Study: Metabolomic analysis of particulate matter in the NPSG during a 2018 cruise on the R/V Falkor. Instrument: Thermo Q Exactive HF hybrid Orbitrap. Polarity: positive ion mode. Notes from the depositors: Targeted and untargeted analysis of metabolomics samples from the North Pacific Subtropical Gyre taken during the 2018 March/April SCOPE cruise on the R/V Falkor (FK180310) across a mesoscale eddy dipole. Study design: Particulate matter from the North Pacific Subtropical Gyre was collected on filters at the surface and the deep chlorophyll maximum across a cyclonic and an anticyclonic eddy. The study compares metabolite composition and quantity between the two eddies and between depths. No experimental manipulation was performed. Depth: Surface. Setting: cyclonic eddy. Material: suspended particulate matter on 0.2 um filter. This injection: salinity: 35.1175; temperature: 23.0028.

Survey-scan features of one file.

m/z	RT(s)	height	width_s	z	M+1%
449.900	792	6.8e4	28	-	-
136.022	792	5.9e4	231	-	-
136.076	792	5.7e4	17	-	-
166.144	792	5.4e4	57	-	-
353.056	792	4.9e4	26	-	-
83.536	792	4.6e4	12	-	-
178.997	792	4.5e4	28	-	-
498.863	792	4.0e4	14	-	-
325.201	793	5.3e4	101	-	-
196.097	793	4.9e4	43	-	-
253.180	793	4.4e4	13	-	-
251.164	794	4.2e4	72	-	-
167.047	795	4.4e4	6	-	-
94.546	796	2.4e5	22	-	-
225.149	796	5.5e4	140	-	-
119.069	796	5.0e4	9	-	-
259.118	796	4.6e4	6	-	-
207.138	796	4.0e4	12	-	-
152.047	797	4.3e4	11	-	-
336.326	797	4.0e4	8	-	-
142.123	797	3.8e4	6	-	-
141.001	799	4.7e4	29	-	-
224.128	799	4.5e4	217	-	-
185.154	802	4.0e4	14	-	-
292.014	803	2.8e5	65	-	-
141.091	803	2.2e5	537	-	-
197.154	803	8.0e4	302	-	-
287.149	803	4.6e4	51	-	-
214.144	803	4.1e4	40	-	-
226.180	804	6.2e4	512	-	-
94.546	805	2.2e5	18	-	-
261.134	805	4.3e4	17	-	-
396.914	806	3.3e5	16	1	20
235.950	806	1.7e5	36	-	-
179.010	806	1.5e5	9	-	-
193.122	806	1.3e5	452	-	-
225.112	806	1.2e5	359	-	-
700.867	806	1.1e5	38	-	-
585.877	806	8.8e4	41	-	-
299.931	806	6.1e4	14	-	-
